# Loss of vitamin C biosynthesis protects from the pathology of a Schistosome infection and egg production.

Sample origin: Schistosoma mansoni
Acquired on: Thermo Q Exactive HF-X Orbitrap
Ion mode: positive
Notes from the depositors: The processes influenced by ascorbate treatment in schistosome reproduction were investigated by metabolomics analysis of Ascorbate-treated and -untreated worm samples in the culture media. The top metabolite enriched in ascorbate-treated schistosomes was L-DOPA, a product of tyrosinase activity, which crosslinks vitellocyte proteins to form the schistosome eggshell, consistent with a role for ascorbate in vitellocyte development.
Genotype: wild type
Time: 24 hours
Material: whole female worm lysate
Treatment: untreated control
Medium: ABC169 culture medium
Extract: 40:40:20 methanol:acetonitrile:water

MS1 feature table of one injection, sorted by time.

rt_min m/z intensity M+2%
1.23 316.107 2.5e6 -
1.23 720.552 2.2e6 -
1.23 401.159 2.1e6 -
1.23 216.159 1.9e6 -
1.23 262.164 1.8e6 -
1.23 214.143 1.2e6 -
1.23 217.161 1.2e6 -
1.25 797.587 2.8e6 -
1.25 302.159 2.7e6 -
1.25 718.573 2.6e6 -
1.25 341.149 2.3e6 -
1.25 608.383 2.1e6 -
1.25 116.107 2.0e6 -
1.25 774.599 2.0e6 -
1.25 352.210 1.5e6 -
1.25 212.127 1.3e6 -
1.25 120.044 1.2e6 -
1.25 285.122 1.2e6 -
1.25 257.056 1.2e6 -
1.25 79.053 1.0e6 -
1.25 171.101 9.8e5 -
1.25 744.551 9.2e5 -
1.25 704.519 9.2e5 -
1.25 89.060 7.1e5 -
1.27 814.629 2.8e6 -
1.27 772.583 2.7e6 -
1.27 209.138 2.7e6 -
1.27 864.644 2.6e6 -
1.27 781.620 2.2e6 -
1.27 757.620 2.1e6 -
1.27 730.535 2.1e6 -
1.27 184.133 2.0e6 -
1.27 237.123 2.0e6 -
1.27 217.154 1.6e6 -
1.27 179.081 1.6e6 -
1.27 622.405 1.3e6 -
1.27 140.010 1.3e6 -
1.27 204.123 1.2e6 -
1.27 165.078 1.1e6 -
1.27 268.132 8.9e5 -
1.27 121.028 6.4e5 -
1.29 608.462 2.6e6 -
1.29 283.174 2.6e6 -
1.29 202.143 2.4e6 -
1.29 225.390 2.1e6 -
1.29 203.138 2.0e6 -
1.29 721.583 1.9e6 -
1.29 120.080 1.7e6 -
1.29 186.148 1.1e6 -
1.29 182.057 1.0e6 -
1.29 180.101 9.5e5 -
1.29 246.169 8.7e5 -
1.31 436.353 2.7e6 -
1.31 606.448 2.6e6 -
1.31 506.359 2.3e6 -
1.31 536.369 2.1e6 -
1.31 239.148 1.8e6 -
1.31 245.185 1.7e6 -
1.31 93.057 1.6e6 -
1.31 538.385 1.6e6 -
1.31 538.422 1.5e6 -
1.31 434.337 1.4e6 -
1.31 494.359 1.3e6 -
1.31 371.325 1.3e6 -
1.31 352.131 1.2e6 -
1.31 163.123 1.2e6 -
1.31 104.107 1.1e6 -
1.31 130.086 9.6e5 -
1.31 838.557 9.2e5 -
1.32 240.231 2.5e6 -
1.32 188.070 2.5e6 -
1.32 166.047 2.3e6 -
1.32 131.117 2.2e6 -
1.32 518.321 2.1e6 -
1.32 526.312 2.1e6 -
1.32 565.312 2.0e6 -
1.32 840.572 1.6e6 -
1.32 339.288 1.3e6 -
1.32 260.159 1.2e6 -
1.32 247.166 1.2e6 -
1.32 308.090 9.3e5 -
1.32 623.315 8.2e5 -
1.34 126.055 2.1e6 -
1.34 128.070 1.6e6 -
1.34 102.055 1.4e6 -
1.34 219.133 1.2e6 -
1.34 189.123 1.0e6 -
1.34 162.112 7.1e5 -
1.34 112.075 6.7e5 -
1.34 144.065 6.1e5 -
1.34 534.294 5.9e5 -
1.34 562.326 5.7e5 -
1.34 192.101 4.6e5 -
1.34 232.153 4.1e5 -
1.36 462.146 3.3e5 -
1.38 186.123 7.5e5 -
1.38 227.138 7.1e5 -
1.38 251.149 6.8e5 -
1.38 145.133 5.0e5 -
1.38 282.278 4.2e5 -
